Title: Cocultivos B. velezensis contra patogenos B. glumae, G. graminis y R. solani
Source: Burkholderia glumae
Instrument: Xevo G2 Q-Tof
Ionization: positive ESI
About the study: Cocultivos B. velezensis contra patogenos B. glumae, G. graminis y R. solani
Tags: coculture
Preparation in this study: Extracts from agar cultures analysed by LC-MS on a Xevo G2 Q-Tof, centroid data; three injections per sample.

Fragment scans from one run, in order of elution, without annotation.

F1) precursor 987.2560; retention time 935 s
291.2393	1
677.4890	1
678.4949	1
985.2438	2
985.6389	1
985.6730	1
985.7132	2
987.2498	100

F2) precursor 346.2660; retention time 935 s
109.0144	5
136.0267	4
148.0253	2
149.0340	43
150.0395	9
162.0423	26
163.0484	3
176.0580	2
268.0693	2
346.2643	100

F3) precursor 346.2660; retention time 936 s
109.0157	3
117.0597	1
136.0284	2
148.0264	2
149.0336	34
150.0393	6
162.0422	21
163.0449	2
176.0607	2
204.0884	2
346.2650	100

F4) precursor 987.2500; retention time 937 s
291.2421	1
347.2628	1
677.4850	1
678.4838	1
985.2459	2
985.6459	1
987.2504	100

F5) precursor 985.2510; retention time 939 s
147.0696	1
281.0558	1
291.2323	1
292.2374	1
347.2660	1
677.4845	2
985.2527	100

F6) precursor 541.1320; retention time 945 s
541.1321	100

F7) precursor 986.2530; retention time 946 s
133.1039	1
221.0945	1
292.2414	1
347.2708	1
584.3333	1
677.4769	1
986.2527	100

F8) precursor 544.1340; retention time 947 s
73.0488	1
544.1315	100

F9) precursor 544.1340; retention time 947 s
543.1312	100
544.1310	60

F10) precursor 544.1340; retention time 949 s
543.1317	100
544.1307	60

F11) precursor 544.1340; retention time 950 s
543.1306	100
544.1315	60

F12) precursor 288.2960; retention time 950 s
70.0646	12
70.0700	9
70.0747	4
85.1033	8
88.0793	79
89.0816	9
102.0913	22
104.1130	4
106.0904	100
109.1052	10
149.0760	5
166.1002	4
178.9886	5
195.0006	5
204.0855	8
205.0228	19
205.2078	10
210.2270	7
248.9883	12
249.0016	4
250.0018	8
258.2113	5
269.2774	4
270.2771	5
271.2902	10
288.2977	45

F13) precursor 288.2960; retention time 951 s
70.0699	34
71.0915	6
88.0793	100
102.0842	11
106.0885	74
146.0753	4
151.1284	5
178.9994	5
205.0235	15
225.0337	7
245.7682	9
247.1261	6
248.9969	6
250.9690	7
251.1932	5
270.2717	7
288.2989	53

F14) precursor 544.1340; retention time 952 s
543.1321	100
544.1320	64

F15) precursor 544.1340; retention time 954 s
543.1315	100
544.1321	59

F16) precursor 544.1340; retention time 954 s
543.1310	100
543.3309	1
544.1318	63

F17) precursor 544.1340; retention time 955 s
543.1325	100
544.1315	61

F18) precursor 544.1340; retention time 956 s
172.0214	1
174.1345	1
233.0766	1
233.0911	1
544.1316	100

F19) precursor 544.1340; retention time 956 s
216.1654	2
382.3473	2
411.3080	3
544.1320	100

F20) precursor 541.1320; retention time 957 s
474.3047	1
476.3313	1
541.1322	100

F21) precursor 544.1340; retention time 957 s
107.0881	1
115.9577	1
135.1106	1
168.0044	1
297.0727	3
466.8271	2
544.1315	100

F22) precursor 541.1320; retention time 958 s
541.1328	100
541.2949	1

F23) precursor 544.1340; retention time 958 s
69.0729	1
89.0422	2
124.0876	1
214.1571	1
226.2108	1
226.2330	1
232.1155	1
284.0684	1
288.0413	1
306.7288	2
308.1170	1
309.1636	1
330.0927	1
335.0804	2
349.1949	1
364.1866	1
385.1230	1
401.3949	2
449.1871	1
471.3080	1
502.4253	1
513.5836	2
532.2119	1
533.7303	3
534.8327	3
544.1306	100

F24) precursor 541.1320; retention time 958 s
202.0635	1
472.3019	1
476.3370	1
541.1320	100

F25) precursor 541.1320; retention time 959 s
202.0636	1
270.1343	1
474.3204	1
476.3319	1
541.1320	100

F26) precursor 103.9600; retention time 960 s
65.0412	93
78.0404	58
80.0532	100
92.0467	37
92.0545	97
93.0617	87

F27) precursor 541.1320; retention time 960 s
202.0671	1
270.1223	1
459.5356	1
474.3237	1
476.3332	1
522.3110	1
539.4442	1
541.1324	100

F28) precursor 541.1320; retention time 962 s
203.0700	1
266.0631	1
338.1938	1
421.1250	1
450.1715	1
476.3481	1
484.1613	1
532.5577	1
541.1314	100

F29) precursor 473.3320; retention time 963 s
130.9957	7
132.0037	35
134.0023	10
199.0589	8
200.0675	100
201.0670	13
202.0657	33
267.1234	8
268.1305	5
269.1223	5
473.3316	51

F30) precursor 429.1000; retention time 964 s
73.0508	13
74.0488	6
79.0579	4
81.1175	4
93.0767	6
97.1050	5
137.1396	5
142.9791	5
144.9933	9
147.0671	16
148.0744	7
149.0493	33
158.0295	7
159.0109	6
159.0366	6
160.0112	6
161.0267	18
162.0295	9
171.0145	14
173.0252	5
174.1689	6
175.0402	7
207.0342	8
213.0758	29
214.0681	5
214.0808	24
215.0756	100
216.0754	20
225.0767	10
227.0768	36
251.9753	4
261.0630	23
295.1925	4
324.9937	35
326.9634	7
343.0174	5

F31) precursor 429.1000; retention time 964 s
73.0489	15
93.0723	20
95.0876	6
107.0893	7
109.1062	5
120.9982	5
121.1062	4
133.0994	6
147.0722	22
149.0501	12
157.9978	4
159.0119	4
160.0142	7
161.0260	6
171.0341	10
173.0310	4
174.0241	8
183.0079	5
191.0040	6
207.0408	4
208.0348	4
213.0707	8
214.0809	7
215.0749	100
216.0747	11
225.0772	16
226.0653	5
227.0665	19
227.1816	8
261.0649	7
324.9779	9
325.0011	15
341.0267	4

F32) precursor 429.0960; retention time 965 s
73.0491	14
93.0743	15
95.0908	7
109.1044	6
121.1075	6
130.9751	5
131.0341	5
144.9974	6
147.0730	42
148.0689	15
149.0502	29
151.0535	4
157.0133	5
159.0082	10
161.0251	21
167.8154	6
171.0106	11
171.0242	7
173.0280	5
174.0278	7
188.0212	5
213.0736	34
214.0860	10
215.0737	100
216.0772	8
225.0726	18
227.0768	30
261.0618	7
324.9965	11
341.0262	13
342.0241	10

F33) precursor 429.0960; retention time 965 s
73.0486	7
73.0542	6
74.0522	8
95.0899	7
107.0902	12
120.9914	8
132.9906	9
147.0716	53
149.0504	18
159.0120	10
161.0307	23
161.1256	7
170.0179	13
171.0227	8
173.0257	6
174.0266	7
191.0054	6
207.0395	7
213.0773	75
214.0813	20
215.0755	100
215.1722	6
216.0693	6
216.0856	9
225.0689	6
226.0773	19
227.0754	23
228.0741	9
252.9632	7
259.0573	9
261.0677	9
285.2060	10
324.9900	25
326.9940	7
341.0116	10
341.0344	6

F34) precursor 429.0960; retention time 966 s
73.0502	21
75.0477	5
79.0562	7
81.0764	5
97.1068	6
98.1106	4
128.1523	6
144.9930	4
147.0687	42
148.0657	6
149.0494	22
151.0479	5
152.1679	7
159.0048	6
159.0268	6
161.0103	5
169.0094	5
172.0328	6
173.0275	9
189.0294	7
207.0359	12
208.0288	6
213.0663	26
214.0761	20
215.0765	100
216.0811	7
225.0825	9
227.0727	27
227.1006	9
261.0727	7
263.1942	9
324.9930	38
325.9881	16
341.0226	26
369.2544	7
387.2652	9

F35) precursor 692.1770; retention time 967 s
481.2716	5
493.2730	10
527.2621	14
690.1710	2
692.1711	100

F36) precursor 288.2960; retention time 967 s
70.0682	59
71.0869	9
85.1089	8
88.0794	99
98.0989	6
102.0897	4
102.0985	4
106.0905	100
145.0091	5
152.1297	8
204.0001	5
207.7589	6
209.9874	5
222.9468	6
269.2786	4
270.2804	7
271.2861	14
288.2975	80

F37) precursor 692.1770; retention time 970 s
224.0579	1
481.2746	7
493.2726	16
527.2606	23
692.1719	100

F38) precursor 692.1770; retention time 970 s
332.1563	1
386.1920	1
481.2759	12
493.2737	22
527.2608	25
692.1714	100

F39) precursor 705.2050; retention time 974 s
699.6788	1
705.2028	100

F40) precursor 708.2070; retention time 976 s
124.0948	1
362.1932	3
418.2583	4
474.3216	12
475.3266	3
530.3923	3
706.1939	3
708.2047	100
